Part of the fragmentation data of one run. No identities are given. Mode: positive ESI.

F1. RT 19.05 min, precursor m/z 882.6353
Product m/z: 184.0732 86.0964 124.9997 692.4430
I: 1.00 0.08 0.04 0.02

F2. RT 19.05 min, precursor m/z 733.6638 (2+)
Product m/z: 385.3286 384.3240 402.3557 105.0698 387.3454 388.3474 386.3336 401.3511 666.5982 131.0853 356.3026 106.0730 389.3517 404.3701 117.0699 385.2836 403.3593 355.3001 118.0730 132.0882 145.0998 87.4419
I: 1.00 0.61 0.52 0.51 0.48 0.47 0.41 0.29 0.23 0.21 0.19 0.17 0.16 0.15 0.13 0.11 0.11 0.10 0.09 0.08 0.08 0.07

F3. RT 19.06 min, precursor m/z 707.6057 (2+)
Product m/z: 707.6056 215.3194 505.1003 658.0854 448.3564 391.2784 484.1310 131.8720 215.9462 418.8182 248.8570 170.0922 56.3480 52.1220
I: 1.00 0.09 0.09 0.08 0.08 0.08 0.07 0.07 0.07 0.07 0.06 0.06 0.06 0.05

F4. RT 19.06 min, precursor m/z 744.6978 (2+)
Product m/z: 386.3411 384.3259 105.0698 401.3524 403.3667 60.0810 355.2975 131.0853 117.0696 400.3618 59.0606 667.6105 382.3097 122.0963 399.3364 145.1014 60.0558 91.9913 414.3723 215.1795 384.2754 367.2998
I: 1.00 0.80 0.56 0.43 0.26 0.17 0.13 0.12 0.12 0.12 0.09 0.08 0.08 0.07 0.07 0.06 0.06 0.06 0.05 0.04 0.04 0.04

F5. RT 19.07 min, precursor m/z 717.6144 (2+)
Product m/z: 105.0697 384.3254 387.3447 386.3407 401.3512 385.3298 402.3562 417.3464 131.0855 382.3064 122.0963 117.0699 372.3267 399.3370 355.2984 663.5803 403.3664 145.1016 400.3191 404.3707 106.0733 95.0857
I: 1.00 0.76 0.50 0.44 0.38 0.35 0.27 0.23 0.22 0.21 0.20 0.19 0.18 0.15 0.14 0.11 0.11 0.10 0.09 0.09 0.08 0.06

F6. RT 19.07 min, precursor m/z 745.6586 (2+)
Product m/z: 384.3253 401.3539 387.3440 385.3292 105.0698 386.3412 402.3556 131.0854 60.0809 665.5886 355.3000 668.6127 117.0701 91.9914 122.0961 403.3678 59.0494 404.3710 383.3158 687.6200 60.0559 89.1838
I: 1.00 0.64 0.60 0.57 0.56 0.44 0.24 0.19 0.17 0.17 0.14 0.13 0.12 0.11 0.11 0.09 0.09 0.08 0.07 0.07 0.06 0.06

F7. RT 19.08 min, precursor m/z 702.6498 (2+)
Product m/z: 385.3289 384.3256 402.3557 401.3520 105.0698 358.3099 131.0855 117.0698 356.3020 666.6006 355.2997 145.1011 375.3377 132.0891 122.0966 201.1634 146.1045 95.0855 118.0733 187.1482 367.2984 106.0731
I: 1.00 0.91 0.47 0.44 0.42 0.33 0.25 0.22 0.15 0.14 0.12 0.10 0.08 0.07 0.06 0.05 0.05 0.05 0.05 0.04 0.04 0.04

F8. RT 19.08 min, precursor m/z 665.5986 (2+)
Product m/z: 381.3833 383.3989 100.1120 647.6438 364.3564 366.3724 117.1385 83.0855 55.0544 384.3256
I: 1.00 0.93 0.92 0.59 0.23 0.21 0.21 0.05 0.02 0.02

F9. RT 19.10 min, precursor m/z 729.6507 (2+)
Product m/z: 384.3255 105.0698 412.3562 401.3524 385.3285 386.3408 131.0854 117.0697 429.3835 402.3549 355.2982 145.1011 122.0963 367.2988 387.3456 403.3684 383.3300 404.3743 81.0698 173.1330 132.0889 187.1481
I: 1.00 0.59 0.49 0.44 0.38 0.32 0.28 0.22 0.21 0.17 0.12 0.12 0.11 0.10 0.09 0.09 0.07 0.07 0.06 0.06 0.06 0.06

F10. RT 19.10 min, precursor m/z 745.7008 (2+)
Product m/z: 384.3252 385.3287 401.3530 387.3448 105.0699 386.3422 665.5919 402.3542 131.0855 355.2969 117.0697 404.3731 403.3667 60.0809 106.0732 91.9921 668.6186 664.5867 59.0606 382.3065 356.3012 383.3166
I: 1.00 0.51 0.49 0.43 0.41 0.38 0.20 0.20 0.15 0.14 0.14 0.10 0.09 0.09 0.09 0.09 0.08 0.06 0.06 0.06 0.06 0.06

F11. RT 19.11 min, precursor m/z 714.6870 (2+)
Product m/z: 386.3410 105.0698 415.3759 403.3672 414.3734 385.3289 384.3251 122.0964 106.0734 131.0850 401.3516 117.0698 91.9905 431.4041 95.0853 74.0964 624.4346 402.3558 387.3449 127.4121 288.3307 97.1006
I: 1.00 0.67 0.27 0.16 0.16 0.15 0.13 0.07 0.07 0.07 0.05 0.05 0.05 0.04 0.03 0.03 0.03 0.03 0.03 0.03 0.03 0.03

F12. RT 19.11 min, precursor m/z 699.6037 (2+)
Product m/z: 384.3255 105.0698 382.3097 400.3560 401.3506 399.3361 131.0854 117.0695 122.0970 299.2583 663.5817 417.3467 95.0854 227.2907 81.0696 256.5544 145.1020 254.1570 365.9470 355.2969 120.7508 146.7233
I: 1.00 0.77 0.34 0.33 0.31 0.30 0.20 0.18 0.18 0.13 0.12 0.11 0.10 0.09 0.09 0.09 0.09 0.09 0.08 0.08 0.08 0.08

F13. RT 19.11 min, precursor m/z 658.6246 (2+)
Product m/z: 358.3098 105.0698 359.3129 385.3278 386.3412 384.3265 375.3369 402.3548 106.0731 122.0962 376.3401 401.3526 117.0697 131.0853 640.5828 356.3020 355.2980 101.0597 403.3675 590.5490 173.1331 124.9620
I: 1.00 0.88 0.60 0.41 0.40 0.22 0.13 0.11 0.10 0.10 0.10 0.08 0.08 0.07 0.07 0.05 0.04 0.04 0.03 0.03 0.03 0.03

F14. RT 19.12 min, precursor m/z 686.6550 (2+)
Product m/z: 386.3411 387.3444 105.0698 385.3289 384.3260 358.3098 106.0731 403.3675 402.3551 131.0853 404.3716 401.3526 117.0698 122.0963 355.2993 356.3015 145.1009 375.3349 132.0889 143.0853 118.0729 123.0996
I: 1.00 0.95 0.91 0.53 0.37 0.28 0.17 0.16 0.14 0.14 0.13 0.12 0.12 0.11 0.06 0.06 0.05 0.04 0.04 0.04 0.03 0.03

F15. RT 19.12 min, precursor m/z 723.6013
Product m/z: 723.5991 91.9912 519.4831 59.0604 59.0494 355.7555 60.0808 69.9378
I: 1.00 0.03 0.02 0.02 0.02 0.02 0.02 0.02

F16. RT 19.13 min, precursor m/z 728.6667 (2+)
Product m/z: 384.3253 401.3523 105.0698 386.3416 131.0855 117.0699 355.2983 665.5967 367.2979 173.1327 91.9912 145.1010 100.1119 185.1315 348.0833 143.0853 741.9578 202.3046 307.8620 501.3577 215.1812 106.6374
I: 1.00 0.44 0.32 0.17 0.15 0.14 0.11 0.07 0.06 0.05 0.05 0.05 0.04 0.04 0.04 0.04 0.04 0.04 0.03 0.03 0.03 0.03

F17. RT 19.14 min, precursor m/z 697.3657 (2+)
Product m/z: 381.3845 100.1120 397.3769 379.3693 643.6138 544.7115 83.0855 81.0695 105.0699 549.6207 286.2858 340.0092 495.1885 153.9112 129.2992 174.3660 74.0082 83.1746 60.3413 75.0049 55.8716
I: 1.00 0.91 0.56 0.45 0.45 0.28 0.25 0.25 0.24 0.24 0.24 0.23 0.22 0.21 0.20 0.20 0.19 0.18 0.18 0.17 0.16

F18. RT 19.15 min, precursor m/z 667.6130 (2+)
Product m/z: 105.0697 386.3412 100.1120 649.6501 384.3257 383.3940 384.4013 382.3871 385.4053 381.3842 101.1151 117.1385 367.3737 117.0697 131.0856 366.3635 365.3587 122.0963 355.2990 401.3522 697.2976 118.1416
I: 1.00 0.91 0.76 0.60 0.55 0.54 0.48 0.39 0.33 0.24 0.20 0.17 0.14 0.13 0.12 0.11 0.10 0.09 0.08 0.07 0.06 0.06

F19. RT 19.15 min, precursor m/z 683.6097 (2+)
Product m/z: 384.3255 647.6352 382.3867 383.3898 100.1120 381.3833 105.0697 401.3523 131.0855 101.1153 365.3599 117.0697 355.2971 366.3624 117.1385 145.1004 364.3553 367.2981 83.0852 187.1481 386.3408 81.0696
I: 1.00 0.93 0.93 0.72 0.65 0.45 0.34 0.33 0.23 0.20 0.19 0.16 0.13 0.13 0.12 0.09 0.08 0.06 0.05 0.05 0.05 0.04

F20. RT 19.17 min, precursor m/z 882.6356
Product m/z: 184.0732 86.0963 125.0001
I: 1.00 0.06 0.04

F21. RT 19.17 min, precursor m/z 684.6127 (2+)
Product m/z: 385.3292 384.3244 105.0698 648.6381 383.3892 386.3410 382.3870 100.1120 117.0701 131.0853 358.3127 401.3535 402.3549 384.3927 145.1008 355.2968 101.1153 356.3035 381.3854 365.3576 122.0963 117.1381
I: 1.00 0.84 0.76 0.51 0.45 0.42 0.40 0.36 0.33 0.32 0.30 0.28 0.27 0.17 0.15 0.15 0.13 0.12 0.11 0.09 0.09 0.07

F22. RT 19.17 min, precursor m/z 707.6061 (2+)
Product m/z: 707.6046 697.2814 523.3013 72.9381 121.1655 59.6807 84.5125 124.6597 56.3331 51.9106 58.2334
I: 1.00 0.04 0.03 0.03 0.03 0.03 0.03 0.03 0.03 0.03 0.02

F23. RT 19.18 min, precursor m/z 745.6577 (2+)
Product m/z: 384.3251 401.3531 105.0698 386.3411 387.3438 385.3285 665.5986 402.3556 131.0854 117.0698 404.3694 355.2992 122.0962 403.3658 60.0810 106.0728 668.6043 187.1472 695.6690 60.0557 473.2452 700.3754
I: 1.00 0.70 0.46 0.37 0.34 0.30 0.18 0.15 0.14 0.11 0.11 0.10 0.08 0.07 0.06 0.06 0.05 0.05 0.05 0.05 0.05 0.05

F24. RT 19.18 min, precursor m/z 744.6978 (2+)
Product m/z: 386.3412 384.3261 105.0698 401.3517 403.3680 131.0854 355.2994 60.0808 667.6116 60.0557 117.0695 59.0604 122.0964 663.5840 382.3097 399.3378 145.1014 400.3587 171.1165 417.3430 173.1313 414.3721
I: 1.00 0.91 0.58 0.43 0.25 0.14 0.11 0.11 0.11 0.10 0.10 0.10 0.09 0.08 0.08 0.07 0.07 0.06 0.06 0.05 0.05 0.04

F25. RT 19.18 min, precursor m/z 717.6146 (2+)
Product m/z: 105.0698 384.3258 387.3439 386.3412 385.3299 401.3508 131.0855 417.3460 372.3247 122.0965 402.3540 382.3084 117.0698 355.3011 106.0734 404.3713 91.9986 403.3667 400.3193 663.5756 399.3385 358.3091
I: 1.00 0.94 0.57 0.45 0.33 0.29 0.21 0.20 0.17 0.15 0.14 0.13 0.13 0.12 0.11 0.10 0.10 0.09 0.09 0.09 0.08 0.07

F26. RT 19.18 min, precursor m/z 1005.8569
Product m/z: 1005.8552 705.5886 316.7983 271.7151 79.0207 213.8633
I: 1.00 0.91 0.05 0.04 0.04 0.04

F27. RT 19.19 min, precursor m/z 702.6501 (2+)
Product m/z: 385.3288 384.3257 105.0698 402.3555 401.3522 358.3099 131.0854 117.0697 355.2986 356.3026 666.6028 145.1011 122.0962 132.0888 106.0733 375.3359 367.2986 368.3021 187.1477 118.0731 173.1324 201.1640
I: 1.00 0.85 0.46 0.45 0.34 0.27 0.25 0.22 0.14 0.13 0.12 0.10 0.08 0.08 0.06 0.06 0.06 0.05 0.05 0.04 0.04 0.04

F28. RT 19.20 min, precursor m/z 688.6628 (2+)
Product m/z: 105.0698 387.3440 388.3474 359.3130 358.3102 106.0732 360.3162 386.3382 384.3249 404.3689 385.3289 376.3400 389.3506 122.0963 375.3368 405.3742 401.3518 123.0994 377.3421 403.3647 117.0697 565.9431
I: 1.00 0.99 0.69 0.68 0.60 0.43 0.41 0.39 0.19 0.15 0.15 0.14 0.13 0.12 0.12 0.10 0.09 0.08 0.05 0.05 0.05 0.05

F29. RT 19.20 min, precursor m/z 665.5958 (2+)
Product m/z: 381.3835 383.3989 100.1120 647.6443 364.3568 117.1384 366.3727 83.0853 55.0544
I: 1.00 0.99 0.90 0.67 0.24 0.23 0.21 0.05 0.03

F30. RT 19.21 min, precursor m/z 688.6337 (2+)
Product m/z: 105.0698 387.3437 359.3129 388.3482 358.3098 360.3162 106.0731 386.3394 404.3703 389.3492 384.3249 376.3390 385.3292 405.3734 688.6347 375.3369 122.0962 377.3442 403.3633 117.0698 131.0855 388.3977
I: 1.00 0.88 0.76 0.74 0.56 0.40 0.40 0.36 0.16 0.13 0.13 0.13 0.11 0.11 0.10 0.09 0.09 0.09 0.07 0.07 0.07 0.06

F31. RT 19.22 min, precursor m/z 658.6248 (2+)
Product m/z: 358.3097 105.0698 386.3410 359.3134 375.3358 403.3674 122.0962 385.3285 384.3252 131.0853 106.0733 402.3520 117.0698 376.3412 401.3511 95.0855 640.5828
I: 1.00 0.94 0.79 0.19 0.13 0.11 0.11 0.11 0.08 0.05 0.04 0.04 0.04 0.02 0.02 0.02 0.02

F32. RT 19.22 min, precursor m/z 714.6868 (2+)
Product m/z: 386.3412 105.0697 74.0963 415.3763 414.3720 403.3676 384.3270 385.3302 122.0963 401.3506 387.3451 106.0732 402.3542 432.4029 131.0857 358.3083 117.0695 276.3030 358.3769 355.4362 638.1199
I: 1.00 0.57 0.32 0.21 0.18 0.15 0.13 0.11 0.07 0.06 0.05 0.04 0.04 0.04 0.03 0.03 0.02 0.02 0.02 0.02 0.02

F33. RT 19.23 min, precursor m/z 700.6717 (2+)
Product m/z: 386.3413 105.0698 358.3097 60.0809 384.3243 403.3679 375.3348 401.3562 122.0962 385.3259 131.0854 400.3555 616.5493 696.5021 58.0650 621.0010 530.3738 355.2994 91.9980 109.1017 291.3324 402.3557
I: 1.00 0.80 0.75 0.19 0.17 0.13 0.11 0.11 0.10 0.09 0.07 0.05 0.05 0.05 0.05 0.05 0.05 0.05 0.04 0.04 0.04 0.04

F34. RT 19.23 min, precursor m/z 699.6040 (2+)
Product m/z: 384.3251 105.0697 58.0652 401.3524 382.3087 122.0963 399.3358 117.0700 59.0605 131.0857 400.3582 417.3422 663.5717 143.0856 442.6711 577.9835 386.3386 444.3261 81.0702 357.4997 285.5659 356.6541
I: 1.00 0.88 0.40 0.35 0.31 0.24 0.22 0.21 0.21 0.19 0.19 0.17 0.11 0.10 0.10 0.09 0.09 0.08 0.08 0.08 0.08 0.07

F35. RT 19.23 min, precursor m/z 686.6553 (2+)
Product m/z: 386.3412 105.0698 358.3098 387.3449 385.3296 403.3679 384.3255 375.3368 122.0963 131.0855 106.0732 402.3536 404.3717 117.0695 401.3513 355.2997 356.3033 145.1011
I: 1.00 0.83 0.77 0.43 0.20 0.16 0.14 0.13 0.10 0.07 0.07 0.06 0.06 0.05 0.04 0.04 0.03 0.02

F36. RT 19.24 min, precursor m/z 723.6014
Product m/z: 723.5994 430.3720 555.1356 647.6440 59.0491 118.1192 236.0483 113.9001 310.3406 54.0421
I: 1.00 0.02 0.01 0.01 0.01 0.01 0.01 0.01 0.01 0.01

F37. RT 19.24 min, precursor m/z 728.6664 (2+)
Product m/z: 384.3253 401.3518 105.0697 386.3426 131.0856 355.2992 117.0698 665.5963 122.0963 145.1011 358.3100 647.6357 187.1481 235.9281 403.3680 204.7800 159.1164 709.2324 126.9027 353.2937 148.5344 94.7909
I: 1.00 0.39 0.35 0.22 0.18 0.12 0.09 0.07 0.07 0.06 0.06 0.06 0.05 0.04 0.04 0.04 0.04 0.04 0.04 0.04 0.03 0.03

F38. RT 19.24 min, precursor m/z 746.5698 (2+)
Product m/z: 384.3253 401.3519 105.0697 665.5960 355.2991 131.0854 117.0696 145.1010 605.5483 367.2976 122.0963 173.1326 184.0730 81.0698 159.1167 187.1478 109.1010 95.0855 201.1638 83.0852 97.1011
I: 1.00 0.53 0.17 0.15 0.15 0.13 0.10 0.06 0.05 0.05 0.03 0.03 0.03 0.03 0.03 0.03 0.02 0.02 0.02 0.02 0.02

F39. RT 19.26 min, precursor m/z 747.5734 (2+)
Product m/z: 385.3287 384.3257 402.3555 401.3520 105.0698 666.6005 131.0853 117.0697 606.5527 355.2986 356.3034 145.1010 106.0729 132.0888 367.2982 95.0855 81.0700 368.3011 184.0731 122.0963 97.1011 109.1012
I: 1.00 0.90 0.58 0.48 0.25 0.24 0.20 0.16 0.15 0.12 0.11 0.09 0.07 0.06 0.05 0.05 0.05 0.05 0.05 0.05 0.04 0.04

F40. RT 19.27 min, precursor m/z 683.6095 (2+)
Product m/z: 382.3868 647.6347 384.3255 100.1119 383.3896 381.3829 401.3515 105.0697 365.3607 131.0856 101.1154 117.0699 355.2976 366.3644 364.3579 117.1385 145.1008 83.0854 386.3418 367.2989 645.6339 215.1786
I: 1.00 1.00 0.91 0.71 0.66 0.47 0.36 0.35 0.26 0.23 0.19 0.19 0.17 0.16 0.12 0.12 0.07 0.06 0.05 0.05 0.05 0.04

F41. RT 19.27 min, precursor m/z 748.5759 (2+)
Product m/z: 385.3289 386.3325 402.3555 605.5490 384.3259 403.3590 401.3519 667.6042 105.0697 95.0855 131.0857 607.5546 356.3021 81.0700 117.0698 57.0701 69.0700 109.1009 106.0733 97.1013 71.0855 83.0854
I: 1.00 0.54 0.53 0.45 0.44 0.30 0.26 0.25 0.24 0.21 0.18 0.16 0.16 0.15 0.15 0.13 0.10 0.10 0.10 0.10 0.10 0.09

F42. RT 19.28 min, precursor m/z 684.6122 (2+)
Product m/z: 105.0698 386.3408 385.3295 384.3258 648.6373 358.3108 382.3870 383.3901 131.0855 117.0697 100.1120 402.3562 401.3528 122.0961 403.3670 145.1009 355.2986 101.1154 368.3013 384.3918 81.0696 356.3046
I: 1.00 1.00 0.87 0.81 0.41 0.40 0.39 0.37 0.29 0.29 0.27 0.27 0.24 0.15 0.14 0.13 0.12 0.11 0.10 0.09 0.08 0.08

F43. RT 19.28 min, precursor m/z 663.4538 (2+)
Product m/z: 495.2656 439.2037 381.3828 551.3276 100.1121 645.6304 383.1420 364.3568 607.3870 117.1384 327.0765 468.2407 62.9608 331.7556 57.0700 69.4173 207.7816 132.4851 82.8323
I: 1.00 0.53 0.49 0.36 0.26 0.19 0.17 0.16 0.10 0.08 0.06 0.04 0.04 0.04 0.04 0.04 0.03 0.03 0.03

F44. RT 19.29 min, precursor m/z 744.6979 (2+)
Product m/z: 386.3412 384.3254 105.0698 401.3517 403.3673 60.0811 117.0698 131.0854 355.2977 59.0605 400.3556 382.3102 399.3379 122.0963 667.6111 145.1013 414.3723 60.0557 367.2999 697.3824 173.1318 417.3439
I: 1.00 0.79 0.52 0.37 0.29 0.15 0.12 0.10 0.09 0.08 0.08 0.07 0.07 0.07 0.06 0.06 0.06 0.06 0.04 0.04 0.03 0.03

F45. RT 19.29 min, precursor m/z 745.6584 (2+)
Product m/z: 384.3252 105.0698 401.3517 387.3441 386.3402 385.3298 117.0699 131.0855 402.3532 665.5950 60.0808 403.3685 355.2980 404.3728 122.0965 668.6149 145.1010 106.0735 132.0885 400.3455 62.0655 272.6876
I: 1.00 0.63 0.55 0.46 0.33 0.33 0.21 0.19 0.17 0.15 0.14 0.13 0.12 0.11 0.09 0.09 0.07 0.07 0.06 0.06 0.06 0.06

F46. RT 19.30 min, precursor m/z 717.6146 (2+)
Product m/z: 384.3255 105.0697 387.3443 386.3400 401.3528 385.3292 131.0852 417.3452 122.0966 372.3257 399.3360 402.3540 382.3094 117.0698 400.3192 355.2979 404.3706 145.1008 403.3649 91.9908 106.0731 356.3052
I: 1.00 0.93 0.55 0.48 0.46 0.43 0.34 0.26 0.22 0.21 0.21 0.21 0.18 0.18 0.17 0.16 0.13 0.13 0.09 0.08 0.08 0.08

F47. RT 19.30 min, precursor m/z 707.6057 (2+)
Product m/z: 707.6041 334.9182 614.8342 297.0109 123.9271 156.5702 65.6471 130.3149 51.9994 65.1045
I: 1.00 0.06 0.05 0.05 0.05 0.04 0.04 0.04 0.03 0.03

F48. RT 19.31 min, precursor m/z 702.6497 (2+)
Product m/z: 385.3287 384.3255 402.3554 105.0698 401.3522 358.3099 131.0854 117.0697 356.3028 355.3007 666.6024 375.3348 145.1009 122.0964 106.0731 368.3028 187.1482 132.0885 201.1637 118.0734 367.2997 143.0852
I: 1.00 0.83 0.44 0.41 0.40 0.28 0.22 0.21 0.13 0.11 0.10 0.08 0.08 0.07 0.06 0.06 0.05 0.05 0.04 0.04 0.04 0.03

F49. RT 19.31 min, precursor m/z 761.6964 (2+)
Product m/z: 385.3282 384.3262 184.0733 402.3547 401.3537 666.5984 60.0557 105.0700 355.2990 117.0697 131.0855 356.3031 59.0604 145.1016 55.0896 142.0798 60.0809 186.8817 231.1976 608.6951 324.4461 130.1304
I: 1.00 0.95 0.85 0.63 0.50 0.34 0.32 0.31 0.26 0.26 0.25 0.25 0.19 0.14 0.14 0.13 0.12 0.11 0.11 0.11 0.10 0.09

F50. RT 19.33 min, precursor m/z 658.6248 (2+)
Product m/z: 358.3098 105.0698 386.3411 359.3133 385.3295 375.3370 384.3249 122.0960 106.0733 402.3547 131.0855 403.3669 117.0699 376.3401 145.1013 401.3528 91.9975 132.0886 356.3004 81.0697 469.5850 355.2997
I: 1.00 0.91 0.55 0.50 0.27 0.16 0.15 0.12 0.09 0.08 0.08 0.08 0.05 0.04 0.04 0.04 0.03 0.03 0.03 0.03 0.02 0.02

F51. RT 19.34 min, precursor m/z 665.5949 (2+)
Product m/z: 383.3990 381.3835 100.1120 647.6441 364.3566 366.3725 117.1385 384.3265 83.0855 55.0543
I: 1.00 0.97 0.90 0.68 0.26 0.24 0.20 0.05 0.04 0.02

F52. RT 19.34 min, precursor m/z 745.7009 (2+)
Product m/z: 384.3256 105.0699 401.3531 385.3298 386.3416 387.3439 402.3573 60.0809 403.3687 131.0855 355.2984 145.1010 665.5977 117.0698 404.3723 106.0733 399.3332 356.3015 91.9977 668.6098 415.3753 231.1616
I: 1.00 0.58 0.48 0.47 0.47 0.45 0.25 0.19 0.17 0.17 0.16 0.13 0.12 0.09 0.09 0.08 0.08 0.08 0.08 0.07 0.07 0.06

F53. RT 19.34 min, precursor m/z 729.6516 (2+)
Product m/z: 384.3255 105.0698 385.3289 401.3523 412.3565 131.0855 429.3831 117.0699 386.3432 402.3547 355.2992 201.1636 693.6322 387.3440 403.3678 145.1003 95.0856 91.0543 548.6748 182.8319 272.7010 183.2582
I: 1.00 0.57 0.48 0.44 0.42 0.34 0.33 0.26 0.26 0.15 0.09 0.08 0.08 0.08 0.07 0.07 0.05 0.05 0.05 0.05 0.05 0.05

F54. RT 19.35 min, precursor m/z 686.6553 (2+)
Product m/z: 386.3410 105.0697 387.3442 358.3098 385.3290 384.3260 403.3668 131.0854 106.0731 401.3513 402.3561 117.0697 122.0962 404.3705 375.3358 356.3020 145.1009 355.2995 132.0891 668.6150 81.0698 159.1174
I: 1.00 0.94 0.80 0.41 0.39 0.28 0.13 0.12 0.12 0.10 0.10 0.10 0.10 0.10 0.09 0.06 0.03 0.03 0.03 0.03 0.03 0.02

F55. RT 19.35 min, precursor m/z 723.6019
Product m/z: 723.5998 103.1406 485.1533 50.9526 54.0781
I: 1.00 0.02 0.02 0.01 0.01

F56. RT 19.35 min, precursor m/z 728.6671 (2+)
Product m/z: 384.3258 401.3524 105.0698 386.3406 355.2986 131.0854 665.5967 117.0697 122.0963 145.1006 647.6354 367.3016 480.2438 187.1485 403.3690 484.2517 416.8344 350.4764 281.1814 164.7778 157.1010 125.5591
I: 1.00 0.44 0.36 0.20 0.15 0.13 0.08 0.08 0.07 0.05 0.05 0.04 0.04 0.04 0.04 0.03 0.03 0.03 0.03 0.03 0.03 0.03

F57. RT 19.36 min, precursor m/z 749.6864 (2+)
Product m/z: 386.3317 385.3295 402.3535 403.3573 606.5512 668.6063 105.0696 357.3056 387.3355 95.0855 384.3235 106.0727 57.0700 161.1741 356.3022 117.0693 132.0885 131.0856 69.0698 404.3641 145.1016 286.1189
I: 1.00 0.76 0.53 0.50 0.37 0.37 0.29 0.28 0.27 0.23 0.20 0.18 0.17 0.15 0.15 0.15 0.15 0.15 0.14 0.14 0.12 0.12

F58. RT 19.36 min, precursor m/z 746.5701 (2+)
Product m/z: 384.3256 401.3522 105.0698 665.5971 355.2986 131.0854 117.0698 145.1012 367.2997 605.5520 201.1637 187.1480 122.0964 95.0853 159.1169 173.1325
I: 1.00 0.57 0.18 0.17 0.14 0.12 0.09 0.05 0.05 0.03 0.03 0.02 0.02 0.02 0.02 0.02

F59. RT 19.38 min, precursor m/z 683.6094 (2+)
Product m/z: 647.6340 384.3254 382.3867 100.1120 383.3894 381.3829 105.0697 401.3519 365.3599 131.0854 117.0696 366.3636 101.1152 355.2985 117.1383 364.3554 145.1009 367.3000 382.4361 91.9977 118.1419 83.0856
I: 1.00 0.98 0.94 0.68 0.61 0.42 0.30 0.29 0.22 0.22 0.18 0.17 0.15 0.14 0.13 0.09 0.07 0.06 0.04 0.04 0.04 0.04

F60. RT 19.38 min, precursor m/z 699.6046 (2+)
Product m/z: 384.3250 105.0698 401.3539 400.3612 382.3105 399.3352 417.3445 117.0696 122.0959 386.3400 387.3436 538.1198 131.0851 355.2993 385.3284 58.0653 367.2990 385.2345 486.6835 293.9500 98.0817 365.2849
I: 1.00 0.95 0.47 0.40 0.39 0.29 0.27 0.20 0.18 0.18 0.16 0.14 0.13 0.13 0.13 0.11 0.11 0.10 0.10 0.10 0.09 0.09

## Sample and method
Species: Homo sapiens
Mass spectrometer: Thermo Q Exactive Orbitrap
Treatment: 13C3 serine tracer
Strain: A549
Genotype: wild type
Material: lung cancer cells
Time: 24 hours
Method: reversed phase C30, positive mode
Study: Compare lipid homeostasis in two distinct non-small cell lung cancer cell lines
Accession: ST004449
